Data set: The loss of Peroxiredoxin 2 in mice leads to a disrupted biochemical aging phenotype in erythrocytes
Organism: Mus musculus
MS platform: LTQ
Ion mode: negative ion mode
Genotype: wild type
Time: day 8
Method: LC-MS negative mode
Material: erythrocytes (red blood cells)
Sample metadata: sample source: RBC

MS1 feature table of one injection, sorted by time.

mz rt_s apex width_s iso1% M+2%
338.4 381 3.7e3 2 - -
474.1 381 2.8e3 2 - -
501.4 381 2.1e3 3 - -
532.1 381 2.0e3 4 39 -
490.6 381 1.9e3 2 - -
290.1 381 1.6e3 3 - -
346.9 381 1.4e3 4 - -
449.5 381 1.3e3 3 - -
424.8 381 1.2e3 4 - -
434.4 381 1.1e3 3 - -
509.6 381 1.1e3 5 - -
286.6 382 4.9e3 5 - -
460.7 382 4.5e3 3 - -
204.5 382 3.3e3 3 - -
303.8 382 2.7e3 3 - -
218.2 382 2.5e3 3 - -
484.4 382 2.0e3 5 - -
377.4 382 1.9e3 3 - -
614.7 382 1.7e3 4 - -
307.2 382 1.6e3 3 - -
544.5 382 1.5e3 4 - -
514.6 382 1.5e3 4 - -
419.6 382 1.5e3 6 - -
601.8 382 1.4e3 5 - -
513.9 382 1.3e3 5 - -
306.2 382 1.3e3 2 - -
423.3 382 1.1e3 3 - -
469.9 382 9.8e2 8 - -
274.3 382 5.3e3 9 - -
448.9 382 2.5e3 4 - -
302.1 382 2.4e3 3 - -
224.1 382 2.2e3 2 - -
568.4 382 1.9e3 5 22 -
343.4 382 1.9e3 3 - -
480.8 382 1.7e3 9 - -
506.0 382 1.7e3 2 - -
860.4 382 1.7e3 4 - -
345.7 382 1.6e3 4 - -
340.6 382 1.4e3 4 - -
360.8 382 1.2e3 4 - -
488.8 382 1.2e3 3 - -
538.3 382 1.1e3 3 - -
587.4 382 1.0e3 3 - -
563.3 382 9.7e2 4 - -
356.7 383 4.1e3 10 - -
395.1 383 2.9e3 3 - -
368.0 383 2.9e3 3 - -
474.6 383 2.2e3 3 - -
504.7 383 2.2e3 3 - -
289.2 383 2.2e3 5 - -
331.5 383 2.2e3 3 - -
338.9 383 1.9e3 5 - -
426.8 383 1.9e3 4 - -
565.0 383 1.7e3 4 - -
342.5 383 1.7e3 12 - -
410.7 383 1.4e3 2 - -
393.7 383 1.3e3 4 - -
382.4 383 1.0e3 8 - -
251.5 383 4.4e3 6 - -
235.1 383 3.9e3 3 - -
273.8 383 3.6e3 4 - -
386.8 383 3.6e3 2 - -
196.1 383 3.5e3 8 - -
288.3 383 2.8e3 2 - -
427.4 383 2.6e3 3 - -
337.7 383 2.4e3 2 - -
292.2 383 2.2e3 3 - -
441.5 383 1.5e3 4 - -
543.6 383 1.3e3 6 - -
527.9 383 1.1e3 3 - -
132.2 384 8.3e3 11 - -
315.3 384 5.0e3 3 - -
234.1 384 3.9e3 3 - -
440.1 384 3.0e3 5 - -
248.1 384 2.5e3 4 - -
367.2 384 2.3e3 5 - -
378.5 384 2.2e3 5 - -
424.4 384 2.2e3 2 42 -
816.0 384 2.0e3 3 - -
275.9 384 1.9e3 4 - -
379.8 384 1.8e3 5 - -
324.4 384 1.7e3 3 - -
344.5 384 1.4e3 3 - -
322.9 384 1.3e3 3 - -
560.4 384 1.2e3 3 - -
646.1 384 1.1e3 4 - -
309.5 384 1.1e3 8 - -
487.8 384 1.0e3 3 - -
438.2 384 9.6e2 8 - -
252.5 384 1.3e4 7 - -
274.8 384 5.3e3 6 - -
267.1 384 3.4e3 8 - -
362.4 384 2.8e3 3 - -
434.1 384 2.3e3 5 - -
524.6 384 2.2e3 7 - -
365.0 384 2.1e3 2 - -
321.6 384 2.1e3 3 - -
540.4 384 1.8e3 3 - -
296.4 384 1.6e3 10 - -
341.4 384 1.5e3 3 - -
432.6 384 1.4e3 3 - -
422.5 384 1.3e3 4 - -
421.7 384 1.2e3 3 - -
428.8 384 1.1e3 4 - -
470.6 384 1.1e3 3 - -
442.2 384 1.1e3 4 - -
593.4 384 1.1e3 3 - -
696.6 384 1.0e3 4 - -
194.4 384 4.9e3 4 - -
286.4 384 3.8e3 7 - -
266.2 384 2.0e3 3 - -
489.5 384 1.7e3 4 - -
434.7 384 1.7e3 6 - -
335.5 384 1.4e3 3 - -
371.9 384 1.3e3 7 - -
586.1 384 1.2e3 7 - -
368.9 384 9.7e2 6 - -
418.8 385 5.0e3 3 - -
202.2 385 2.8e3 8 - -
451.3 385 2.5e3 2 - -
400.0 385 1.8e3 7 - -
396.1 385 1.8e3 2 - -
369.6 385 1.5e3 3 - -
475.4 385 1.3e3 2 - -
371.3 385 1.1e3 3 - -
511.6 385 9.7e2 5 - -
523.3 385 9.6e2 6 - -
315.5 385 3.9e3 3 - -
246.9 385 2.5e3 2 - -
265.1 385 2.5e3 9 - -
415.6 385 2.5e3 4 - -
377.0 385 2.3e3 2 - -
365.3 385 2.3e3 6 - -
386.2 385 2.0e3 3 - -
352.6 385 1.6e3 3 - -
556.4 385 1.6e3 3 53 -
435.7 385 1.5e3 5 - -
686.1 385 1.3e3 3 - -
709.4 385 1.3e3 3 - -
565.7 385 1.1e3 3 - -
464.1 385 9.9e2 3 - -
272.8 386 5.0e3 3 - -
325.5 386 1.8e3 3 - -
353.0 386 1.8e3 5 - -
236.2 386 1.8e3 9 - -
480.0 386 1.4e3 3 - -
288.9 386 1.1e3 4 - -
388.7 386 1.0e3 1 - -
484.9 386 1.9e3 4 - -
328.7 386 1.8e3 5 - -
466.5 386 1.6e3 3 - -
402.8 386 1.5e3 3 - -
375.1 386 1.4e3 3 - -
478.6 386 1.3e3 3 - -
526.4 386 1.2e3 5 - -
472.6 386 1.0e3 2 - -
361.3 386 1.0e3 6 - -
500.0 386 1.0e3 4 - -
440.4 387 2.7e3 4 - -
445.4 387 2.3e3 2 - -
338.5 387 2.1e3 2 - -
450.9 387 1.6e3 1 - -
370.8 387 1.5e3 5 - -
393.5 387 1.4e3 4 - -
323.4 387 1.3e3 6 - -
326.5 387 1.3e3 4 - -
331.1 387 1.3e3 4 - -
354.9 387 1.2e3 4 - -
404.4 387 1.1e3 3 - -
576.1 387 1.0e3 2 - -
389.9 387 9.7e2 4 - -
344.9 387 1.6e3 4 - -
415.4 387 1.4e3 2 - -
568.8 387 1.1e3 1 - -
617.7 387 1.0e3 5 - -
346.7 387 1.0e3 7 - -
403.6 388 2.1e3 4 - -
416.8 388 1.6e3 6 - -
380.3 388 1.3e3 2 - -
359.0 388 1.3e3 5 - -
556.0 388 1.1e3 2 - -
509.1 388 1.0e3 3 - -
366.6 388 1.0e3 3 - -
302.3 388 1.9e3 4 - -
412.7 388 1.5e3 4 - -
467.2 388 1.1e3 2 - -
424.9 388 1.1e3 4 - -
411.4 388 9.7e2 3 - -
336.9 389 2.0e3 2 - -
501.5 389 1.8e3 2 - -
399.2 389 1.7e3 1 - -
539.5 389 1.3e3 10 - -
338.1 389 1.9e3 5 - -
296.7 389 1.2e3 4 - -
573.4 389 1.2e3 3 - -
469.4 389 1.1e3 2 - -
534.5 389 1.1e3 4 - -
502.4 389 1.0e3 5 - -
234.1 390 1.8e3 5 - -
428.9 390 1.5e3 3 - -
